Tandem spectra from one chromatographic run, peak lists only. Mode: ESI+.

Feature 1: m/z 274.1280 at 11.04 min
95.0898 : 58
116.0485 : 55
119.0957 : 117
183.0681 : 58
203.0982 : 55
245.1188 : 243
246.1376 : 77
258.1357 : 139
259.1350 : 999
259.1473 : 301

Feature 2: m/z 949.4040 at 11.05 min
427.4065 : 56
460.4934 : 74
768.8385 : 42
783.4133 : 42
797.3507 : 76
861.7618 : 39
870.4540 : 54
907.3940 : 110
909.3842 : 43
949.4175 : 999

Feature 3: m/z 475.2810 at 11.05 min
156.1474 : 568
184.8945 : 658
189.1651 : 885
237.1921 : 590
301.9209 : 522
349.3168 : 568
393.2555 : 999
435.1933 : 545
435.2539 : 545
447.2642 : 704

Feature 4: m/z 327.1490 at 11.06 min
109.0675 : 290
109.0928 : 267
211.0553 : 915
212.0713 : 442
213.0700 : 252
216.8978 : 252
225.0771 : 717
226.0788 : 999
286.1885 : 480
310.1754 : 488

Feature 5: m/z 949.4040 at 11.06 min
385.1874 : 19
639.2532 : 22
693.3262 : 16
711.2682 : 15
753.3718 : 19
794.6669 : 18
804.1740 : 39
855.3647 : 24
906.0242 : 25
949.3955 : 999

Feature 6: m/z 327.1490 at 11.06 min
55.0589 : 202
151.1156 : 230
209.1204 : 362
211.0628 : 627
212.0630 : 307
225.0622 : 233
225.0730 : 999
226.0789 : 258
253.1076 : 328
310.1771 : 344

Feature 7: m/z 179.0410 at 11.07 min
77.0385 : 209
89.0415 : 89
90.0455 : 185
95.0500 : 96
103.0541 : 282
118.0430 : 999
119.0484 : 227
133.0623 : 583
133.0712 : 369
136.0276 : 187

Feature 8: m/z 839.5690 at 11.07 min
227.1705 : 53
347.2239 : 51
437.2693 : 274
491.2751 : 176
496.0325 : 49
563.1251 : 42
722.9437 : 72
794.2151 : 88
824.0693 : 63
839.5698 : 999

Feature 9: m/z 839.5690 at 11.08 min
268.1184 : 155
579.0660 : 65
656.8987 : 65
692.8588 : 76
714.2965 : 85
716.9831 : 93
765.1871 : 87
769.3849 : 68
798.2760 : 71
839.5705 : 999

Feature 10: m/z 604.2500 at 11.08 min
195.1770 : 418
213.1173 : 378
223.0918 : 445
276.9792 : 391
333.0973 : 364
399.1604 : 405
462.6740 : 391
480.1715 : 445
482.1727 : 999
576.0759 : 459

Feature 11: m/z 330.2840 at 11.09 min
119.0869 : 77
149.1071 : 169
188.1218 : 83
203.0911 : 72
204.9697 : 163
205.1613 : 72
246.2246 : 83
289.2821 : 86
321.3051 : 83
330.2821 : 999

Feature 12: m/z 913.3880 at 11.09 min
574.4652 : 40
625.2313 : 35
785.7844 : 36
806.1986 : 43
808.9963 : 41
818.3546 : 77
818.8735 : 39
840.3949 : 32
884.0333 : 39
913.3834 : 999

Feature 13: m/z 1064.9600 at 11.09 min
606.1526 : 999

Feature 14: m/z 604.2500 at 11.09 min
210.0997 : 679
248.2083 : 421
268.0001 : 324
273.1375 : 572
305.2509 : 378
354.6979 : 356
412.0843 : 334
441.3389 : 999
541.3644 : 302
586.5285 : 431

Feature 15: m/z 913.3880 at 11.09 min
342.4101 : 106
507.8107 : 87
601.3455 : 70
617.3156 : 63
752.9688 : 68
784.8121 : 60
862.7921 : 58
874.2334 : 58
895.4787 : 63
913.3825 : 999

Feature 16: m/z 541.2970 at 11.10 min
137.0571 : 150
209.0821 : 218
321.2380 : 139
350.2362 : 253
372.1187 : 145
373.1268 : 999
373.1453 : 829
398.1938 : 142
416.2151 : 170
501.3113 : 179

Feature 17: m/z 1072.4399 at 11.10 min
472.5750 : 34
588.8331 : 34
690.2733 : 24
872.3634 : 60
885.3657 : 23
943.8669 : 27
1031.4313 : 24
1032.9640 : 27
1034.2675 : 24
1072.4294 : 999

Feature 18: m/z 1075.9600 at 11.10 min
802.5011 : 999
822.0272 : 594
861.3464 : 642
887.0403 : 666
946.8662 : 547
990.3983 : 594
990.8873 : 618
1033.3717 : 571
1034.9788 : 571
1067.6134 : 618

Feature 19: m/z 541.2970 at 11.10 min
124.0481 : 171
182.0515 : 246
182.0606 : 566
209.0795 : 308
223.0952 : 279
315.1266 : 155
373.1286 : 999
374.1354 : 460
441.8098 : 185
541.3016 : 845

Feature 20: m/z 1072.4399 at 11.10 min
389.8913 : 522
538.2495 : 522
641.0798 : 522
789.2906 : 500
839.0803 : 500
876.9838 : 636
905.4514 : 681
990.9545 : 590
1054.9563 : 999
1067.9497 : 545

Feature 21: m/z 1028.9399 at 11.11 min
281.1059 : 12
571.2449 : 9
585.8407 : 19
797.9618 : 17
856.8577 : 10
890.8615 : 12
989.0822 : 12
1000.7739 : 12
1007.1821 : 9
1028.9294 : 999

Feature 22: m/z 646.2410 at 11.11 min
192.0075 : 595
267.1256 : 519
300.9319 : 711
321.2271 : 999
348.2400 : 519
351.1332 : 749
408.9674 : 788
529.3251 : 519
549.1596 : 826
625.4305 : 538

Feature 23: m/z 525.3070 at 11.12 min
89.0611 : 999
133.0815 : 872
145.1044 : 492
203.0410 : 605
258.8227 : 394
309.2419 : 492
383.1051 : 422
385.1690 : 555
496.8222 : 718
508.4193 : 422

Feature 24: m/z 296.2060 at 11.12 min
107.0854 : 175
125.1384 : 415
130.1217 : 193
133.0732 : 211
170.0957 : 289
214.2228 : 999
225.1457 : 241
252.0800 : 169
256.2701 : 596
296.2034 : 662

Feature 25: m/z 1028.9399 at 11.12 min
281.1006 : 10
467.2132 : 8
761.3384 : 5
879.8672 : 10
884.3740 : 10
893.3648 : 6
919.1277 : 5
985.1002 : 6
1028.9270 : 999

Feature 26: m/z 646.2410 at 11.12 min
131.0808 : 617
210.9897 : 705
211.1992 : 676
237.0390 : 705
265.0690 : 705
313.1343 : 999
367.1226 : 617
494.4381 : 647
556.0983 : 705
599.8918 : 647

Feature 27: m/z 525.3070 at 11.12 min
131.0373 : 318
225.1552 : 355
256.2769 : 999
319.0482 : 227
403.1808 : 318
426.7962 : 249
435.3216 : 227
484.3761 : 227
496.3365 : 227
496.8279 : 937

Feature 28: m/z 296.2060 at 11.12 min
78.0492 : 543
83.0940 : 402
91.0519 : 532
105.0722 : 662
139.9230 : 467
177.1723 : 456
186.1279 : 532
214.1201 : 511
214.2126 : 999
256.2692 : 891

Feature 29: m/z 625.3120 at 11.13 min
89.0697 : 221
136.0879 : 274
235.1008 : 68
300.8146 : 68
385.1799 : 63
389.1744 : 999
389.2015 : 106
390.1784 : 172
484.3819 : 66
581.2647 : 63

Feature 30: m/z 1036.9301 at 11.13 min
445.1569 : 428
569.2705 : 603
703.3292 : 444
714.5793 : 872
747.0928 : 507
778.7841 : 412
830.9484 : 888
861.4041 : 999
927.4772 : 571
969.6526 : 726

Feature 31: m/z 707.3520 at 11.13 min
184.0845 : 308
309.1294 : 194
369.7613 : 164
405.1119 : 159
587.4193 : 149
591.3894 : 333
599.2383 : 189
600.2919 : 154
614.2769 : 149
707.3593 : 999

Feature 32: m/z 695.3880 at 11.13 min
240.1296 : 23
279.0981 : 59
371.2557 : 35
381.0141 : 20
419.5097 : 23
513.0807 : 26
547.2183 : 25
585.4811 : 36
628.3115 : 27
695.3968 : 999

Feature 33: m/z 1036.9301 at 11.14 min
103.0710 : 324
727.3043 : 337
782.5482 : 324
954.9932 : 324
961.0555 : 445
995.5318 : 864
996.3898 : 702
997.8894 : 337
1008.9965 : 999
1012.5248 : 405

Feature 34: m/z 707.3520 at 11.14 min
127.0042 : 104
131.0862 : 108
184.0738 : 165
255.1222 : 101
281.1823 : 145
397.0374 : 178
458.1117 : 124
577.7601 : 118
643.3890 : 98
707.3547 : 999

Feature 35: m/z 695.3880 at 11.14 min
403.1725 : 49
463.2874 : 43
495.3018 : 34
509.2570 : 40
522.4008 : 39
545.2759 : 94
597.3758 : 39
602.3849 : 37
672.4259 : 37
695.3948 : 999

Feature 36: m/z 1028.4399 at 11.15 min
607.1932 : 47
665.8166 : 66
751.3700 : 38
763.7728 : 38
833.4445 : 50
945.8567 : 53
988.0305 : 67
1007.5934 : 160
1023.8329 : 60
1028.4272 : 999

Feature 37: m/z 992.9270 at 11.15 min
261.1811 : 11
281.1137 : 16
291.2231 : 26
518.6504 : 14
555.7725 : 14
637.3030 : 25
653.8347 : 23
701.1988 : 12
843.8806 : 13
992.9160 : 999

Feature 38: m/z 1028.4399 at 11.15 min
343.0963 : 264
369.1245 : 182
453.1745 : 380
537.2733 : 206
739.4139 : 363
842.1175 : 347
892.4717 : 248
937.5447 : 182
1014.2772 : 306
1028.4404 : 999

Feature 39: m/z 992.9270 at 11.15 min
467.2041 : 26
527.5836 : 9
596.3275 : 9
597.9608 : 13
645.2667 : 16
814.7449 : 12
890.2608 : 11
948.7075 : 11
975.8655 : 11
992.9159 : 999

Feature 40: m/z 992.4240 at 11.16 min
513.4496 : 18
516.4814 : 15
695.0257 : 18
731.3636 : 26
745.4783 : 17
761.9594 : 17
863.3654 : 18
863.8581 : 22
919.4818 : 17
992.4136 : 999

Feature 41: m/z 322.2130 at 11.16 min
168.0011 : 557
177.0572 : 542
281.0399 : 542
281.2587 : 514
282.2760 : 999
287.2848 : 599
293.2141 : 557
304.2094 : 859
304.2211 : 514
322.2111 : 599

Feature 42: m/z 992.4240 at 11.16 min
156.0376 : 19
683.2296 : 16
749.3494 : 16
767.9890 : 23
861.7559 : 25
901.2028 : 16
918.8089 : 28
934.6658 : 25
984.5190 : 26
992.4175 : 999

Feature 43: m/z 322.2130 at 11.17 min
138.9705 : 271
143.0306 : 282
179.0416 : 271
206.0538 : 402
211.0590 : 369
241.0564 : 293
248.1521 : 261
281.2795 : 337
282.2840 : 999
306.2209 : 304

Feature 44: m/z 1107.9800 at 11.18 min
670.8910 : 407
686.1616 : 430
704.0285 : 999
893.8576 : 360
898.1886 : 465
926.8857 : 674
969.4135 : 453
1013.0665 : 360
1068.3228 : 500
1092.2286 : 477

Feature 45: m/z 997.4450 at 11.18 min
135.0792 : 338
135.0877 : 196
136.0858 : 49
612.3102 : 42
632.6115 : 32
643.8754 : 29
772.3807 : 33
888.4329 : 41
904.3480 : 35
997.4335 : 999

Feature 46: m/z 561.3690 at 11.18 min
228.1253 : 145
299.8395 : 268
366.1291 : 217
373.2750 : 181
382.1217 : 145
389.6955 : 155
463.2851 : 160
511.3190 : 170
521.2833 : 170
561.3615 : 999

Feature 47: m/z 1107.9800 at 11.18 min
135.0847 : 620
515.3394 : 603
795.4255 : 672
816.3528 : 603
1026.9553 : 999

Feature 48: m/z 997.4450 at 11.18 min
135.0850 : 307
136.0903 : 25
136.0965 : 24
279.1358 : 24
675.2781 : 30
769.3251 : 34
951.6806 : 42
971.8837 : 28
978.4739 : 34
997.4302 : 999

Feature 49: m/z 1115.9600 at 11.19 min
413.1863 : 20
585.2670 : 21
826.9573 : 35
880.1877 : 24
902.7682 : 23
943.4462 : 29
991.7251 : 21
1101.5493 : 22
1110.2294 : 23
1115.9462 : 999

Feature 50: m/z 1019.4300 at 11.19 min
566.2668 : 257
657.2235 : 108
777.2829 : 141
792.3006 : 380
792.3379 : 119
793.3042 : 563
906.8073 : 205
980.1365 : 112
998.5416 : 104
1019.4363 : 999

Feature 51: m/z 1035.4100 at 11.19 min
131.0761 : 158
538.6799 : 188
647.8432 : 323
808.2768 : 248
873.0254 : 436
954.9465 : 233
1000.4641 : 203
1019.6654 : 271
1032.0331 : 361
1035.4222 : 999

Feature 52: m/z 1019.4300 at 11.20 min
171.0774 : 97
562.9763 : 77
732.0319 : 74
784.4397 : 68
792.3091 : 351
793.3068 : 196
876.3916 : 77
887.3638 : 132
903.2623 : 80
1019.4354 : 999

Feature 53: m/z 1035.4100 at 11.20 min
117.0946 : 107
318.0167 : 61
491.0603 : 48
586.8818 : 54
787.3394 : 102
856.9916 : 98
910.0974 : 54
1009.5548 : 67
1026.5668 : 61
1035.4033 : 999

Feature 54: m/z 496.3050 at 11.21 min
496.3292 : 999

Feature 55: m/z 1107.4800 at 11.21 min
357.1504 : 343
381.0012 : 343
646.9152 : 566
758.2131 : 328
841.9067 : 507
983.7989 : 358
1023.1932 : 552
1047.0049 : 358
1062.1647 : 999
1099.5349 : 403

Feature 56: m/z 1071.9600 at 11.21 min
359.0411 : 12
695.6691 : 9
815.3103 : 12
888.1008 : 11
892.5399 : 10
899.8975 : 9
976.4178 : 12
1026.1897 : 22
1026.6851 : 12
1071.9478 : 999

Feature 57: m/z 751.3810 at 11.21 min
184.0764 : 571
476.2005 : 737
483.9662 : 927
615.0012 : 999
650.0516 : 999
654.8026 : 618
663.2485 : 690
666.7122 : 975
709.4250 : 737
720.4662 : 737

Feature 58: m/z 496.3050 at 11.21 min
496.3282 : 999

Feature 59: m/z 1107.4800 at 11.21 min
135.0816 : 281
345.1534 : 338
426.3650 : 281
551.5119 : 295
695.4591 : 999
900.2333 : 310
978.7418 : 380
993.2037 : 380
1026.3131 : 338
1055.1055 : 563

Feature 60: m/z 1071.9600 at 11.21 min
625.2631 : 549
655.1777 : 450
661.4046 : 466
725.3071 : 633
733.4129 : 450
769.4565 : 549
930.8423 : 549
977.3891 : 599
1025.7334 : 666
1050.4004 : 999

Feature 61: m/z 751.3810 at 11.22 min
221.1467 : 34
264.0680 : 32
385.1723 : 28
412.3484 : 30
542.5638 : 30
548.6738 : 33
602.7415 : 34
665.4230 : 47
693.4539 : 31
751.3884 : 999

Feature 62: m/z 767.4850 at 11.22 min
174.0356 : 632
200.2046 : 713
451.1751 : 571
566.2633 : 754
625.2859 : 611
659.3339 : 530
668.3129 : 999
687.3803 : 571
722.2199 : 734
750.3436 : 571

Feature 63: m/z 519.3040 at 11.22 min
260.1073 : 66
353.0710 : 72
367.0922 : 91
395.1125 : 66
395.1276 : 141
397.1345 : 999
397.1589 : 94
478.3067 : 77
479.3311 : 56
519.3117 : 107

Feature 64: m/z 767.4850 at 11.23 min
164.1065 : 62
165.1157 : 73
309.1732 : 89
601.3361 : 64
609.3144 : 58
653.1613 : 58
684.7702 : 100
719.1345 : 82
720.9627 : 73
767.4876 : 999

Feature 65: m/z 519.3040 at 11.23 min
209.1103 : 106
261.1333 : 103
325.0496 : 79
341.0680 : 73
363.0576 : 79
395.1208 : 216
397.1325 : 999
397.1532 : 213
438.1647 : 143
501.3936 : 88

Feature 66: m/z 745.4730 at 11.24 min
89.0587 : 49
273.1712 : 34
314.9779 : 37
318.2059 : 105
459.6940 : 35
503.3462 : 49
528.7980 : 42
558.3104 : 40
663.4462 : 59
745.4796 : 999

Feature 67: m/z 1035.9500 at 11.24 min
303.1242 : 35
703.2527 : 30
849.3536 : 27
899.8488 : 32
947.6995 : 23
975.5023 : 26
1001.6138 : 24
1002.1444 : 26
1031.7354 : 26
1035.9346 : 999

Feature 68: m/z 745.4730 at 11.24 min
385.1918 : 39
426.9826 : 43
491.3267 : 44
520.2718 : 46
551.3645 : 50
616.3435 : 71
655.3845 : 34
664.9740 : 51
693.4093 : 57
745.4815 : 999

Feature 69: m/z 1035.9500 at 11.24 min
306.2013 : 428
580.5030 : 999
690.7769 : 428
698.9551 : 410
723.9926 : 410
769.0590 : 500
951.4128 : 535
1005.5366 : 428
1009.5500 : 428
1033.8524 : 607

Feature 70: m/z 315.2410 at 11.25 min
55.0572 : 603
115.0550 : 655
131.0202 : 431
151.0451 : 792
166.0999 : 655
187.2329 : 999
257.1336 : 534
269.1999 : 576
275.2221 : 586
283.1358 : 723

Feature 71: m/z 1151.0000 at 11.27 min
147.1261 : 540
644.2547 : 297
743.1741 : 337
914.2874 : 392
921.3032 : 526
952.1455 : 337
964.6041 : 337
1092.3896 : 378
1102.4655 : 365
1106.8954 : 999

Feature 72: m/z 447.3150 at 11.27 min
113.0679 : 999
205.0297 : 221
223.0934 : 786
233.1535 : 267
237.1175 : 311
262.1017 : 275
266.1085 : 259
283.0203 : 198
295.0821 : 503
407.2478 : 725

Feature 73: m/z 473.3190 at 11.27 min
81.0585 : 257
135.1171 : 459
289.1342 : 314
298.1378 : 324
317.2129 : 247
375.1181 : 314
432.2657 : 999
433.1495 : 571
434.3413 : 466
473.3232 : 944

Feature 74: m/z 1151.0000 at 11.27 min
281.0885 : 470
367.1356 : 447
453.1896 : 999
728.0926 : 458
781.7214 : 447
799.5695 : 482
892.8301 : 752
933.1174 : 411
1127.5739 : 623
1143.1899 : 447

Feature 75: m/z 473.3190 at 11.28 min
139.0366 : 932
145.1013 : 688
151.0758 : 577
212.0970 : 555
330.1985 : 999
361.1083 : 755
391.2077 : 621
411.2824 : 666
415.2412 : 555
433.1664 : 644

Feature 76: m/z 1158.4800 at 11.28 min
235.9167 : 378
377.1222 : 530
413.1822 : 999
518.0912 : 409
666.2421 : 363
874.2780 : 863
1033.0763 : 378
1135.2521 : 363
1136.8356 : 409
1151.0106 : 500

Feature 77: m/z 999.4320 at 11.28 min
225.0866 : 231
385.1699 : 196
643.4860 : 323
833.1385 : 203
873.0313 : 210
897.0705 : 168
917.8652 : 210
928.3475 : 463
957.5882 : 224
999.4297 : 999

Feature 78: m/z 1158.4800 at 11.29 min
259.1330 : 61
421.2561 : 61
641.2355 : 51
761.0555 : 63
889.9790 : 47
891.3519 : 47
942.2634 : 63
1068.8925 : 56
1113.0499 : 44
1158.4666 : 999

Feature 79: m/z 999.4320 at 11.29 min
401.1658 : 245
484.3663 : 125
539.8000 : 265
737.3614 : 135
776.7399 : 190
835.1078 : 130
956.3973 : 155
967.8879 : 165
992.0024 : 190
999.4347 : 999

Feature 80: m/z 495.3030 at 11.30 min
133.0894 : 143
174.0731 : 151
183.1067 : 154
263.1284 : 147
307.1919 : 179
325.2019 : 999
326.1980 : 154
353.2225 : 268
354.2278 : 162
445.2727 : 265

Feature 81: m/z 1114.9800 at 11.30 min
639.2863 : 12
733.5786 : 14
844.2347 : 19
848.4383 : 18
949.0598 : 46
964.4785 : 13
1065.6307 : 13
1105.6158 : 28
1108.3940 : 14
1114.9653 : 999

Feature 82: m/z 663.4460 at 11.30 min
135.0895 : 485
238.1207 : 426
359.2207 : 764
405.9499 : 411
411.1749 : 514
529.3190 : 999
545.3381 : 367
583.0317 : 367
645.4293 : 602
646.4296 : 382

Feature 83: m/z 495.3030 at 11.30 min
165.0860 : 205
307.1929 : 371
325.1938 : 396
325.2076 : 542
335.2233 : 377
339.2307 : 184
353.2307 : 999
354.2357 : 341
445.2676 : 190
454.3002 : 172

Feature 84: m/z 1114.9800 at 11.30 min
385.1440 : 488
770.6637 : 534
776.3284 : 557
925.7188 : 534
966.3226 : 511
982.5113 : 999
999.4800 : 720
1012.2206 : 488
1060.7769 : 697
1071.9336 : 511

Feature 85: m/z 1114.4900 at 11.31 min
351.2291 : 515
421.1659 : 468
679.9486 : 827
829.3279 : 406
891.4006 : 999
1001.4105 : 484
1019.7145 : 437
1047.1693 : 421
1081.2085 : 453
1108.7064 : 468

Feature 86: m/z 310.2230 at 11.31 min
111.0327 : 91
135.1070 : 205
155.0832 : 94
158.1536 : 228
185.1307 : 84
266.1787 : 87
270.1031 : 84
270.2787 : 999
270.2954 : 439
282.2277 : 101

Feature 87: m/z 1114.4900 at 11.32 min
123.9380 : 777
636.4236 : 925
727.2828 : 999
883.3618 : 999
885.6830 : 777
887.2753 : 888
904.9080 : 851
1028.4276 : 888
1068.9042 : 851
1093.6127 : 888

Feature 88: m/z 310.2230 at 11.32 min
97.1037 : 68
102.0945 : 58
149.0644 : 80
158.1562 : 94
205.8481 : 60
238.0859 : 182
239.1711 : 96
270.2613 : 85
270.2728 : 381
270.2850 : 999

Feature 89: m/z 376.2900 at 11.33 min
148.1241 : 565
197.0953 : 490
203.1828 : 660
215.0854 : 565
261.1272 : 999
281.1741 : 471
294.8312 : 490
331.2531 : 490
335.1514 : 905
376.2919 : 760

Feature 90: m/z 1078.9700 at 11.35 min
221.1686 : 999
623.3906 : 915
776.2665 : 520
849.3822 : 624
907.3819 : 500
928.4506 : 520
947.0797 : 500
949.8799 : 541
957.1660 : 624
976.3991 : 500

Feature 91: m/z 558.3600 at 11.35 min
81.0726 : 711
184.1302 : 596
189.1514 : 730
249.0726 : 711
304.8122 : 980
313.2831 : 768
317.2520 : 596
439.2529 : 615
545.3766 : 768
547.2287 : 999

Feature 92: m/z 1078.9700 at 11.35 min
451.2862 : 32
456.9669 : 30
471.1797 : 32
485.0623 : 44
700.4448 : 47
781.8212 : 35
915.3660 : 41
985.1898 : 60
1038.9596 : 30
1078.9849 : 999

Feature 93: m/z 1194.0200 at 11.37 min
277.2237 : 449
367.1523 : 999
644.1840 : 463
830.3708 : 608
837.8361 : 449
850.8344 : 811
890.3316 : 420
1050.8245 : 434
1067.5917 : 637
1140.4476 : 405

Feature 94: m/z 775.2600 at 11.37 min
117.0885 : 36
118.0491 : 37
440.0418 : 61
495.2127 : 31
508.4118 : 37
527.2549 : 39
617.2332 : 57
635.3264 : 32
758.4525 : 57
775.2670 : 999

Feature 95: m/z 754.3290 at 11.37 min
107.0547 : 50
135.0821 : 243
295.1334 : 125
389.1686 : 71
549.2252 : 999
550.2377 : 423
623.4045 : 43
643.2759 : 295
644.2603 : 85
754.3394 : 158

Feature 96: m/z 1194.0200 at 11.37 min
191.1290 : 757
341.8166 : 999
584.6722 : 726
688.3669 : 726
711.2235 : 757
724.2621 : 969
735.7004 : 969
1052.8018 : 938
1148.5697 : 726
1172.5100 : 696

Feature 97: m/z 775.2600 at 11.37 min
69.0321 : 40
504.3046 : 34
534.0698 : 37
574.2979 : 92
576.3241 : 38
615.2918 : 69
690.7860 : 40
707.4948 : 45
735.0507 : 83
775.2661 : 999

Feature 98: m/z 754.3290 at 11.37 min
135.0770 : 64
184.0836 : 86
295.1332 : 71
389.1891 : 88
493.1619 : 92
549.2332 : 999
550.2294 : 548
643.2740 : 223
643.2963 : 63
644.2676 : 80

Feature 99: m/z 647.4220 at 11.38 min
164.9394 : 817
269.9869 : 522
294.2079 : 590
369.1905 : 613
470.1489 : 658
507.3597 : 795
607.1979 : 522
612.3785 : 885
613.8822 : 863
613.9056 : 999

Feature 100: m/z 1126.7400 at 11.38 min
135.0923 : 999
177.1131 : 287
384.6832 : 301
468.3061 : 506
514.2464 : 397
553.2198 : 315
810.4335 : 698
825.7770 : 438
1045.9281 : 369
1119.1144 : 356

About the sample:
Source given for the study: cover crops
Preparation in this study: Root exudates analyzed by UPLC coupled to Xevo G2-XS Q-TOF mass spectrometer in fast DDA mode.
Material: root exudate
Title: CoverCrop RootExudates LCMS/MS DDA
Accession: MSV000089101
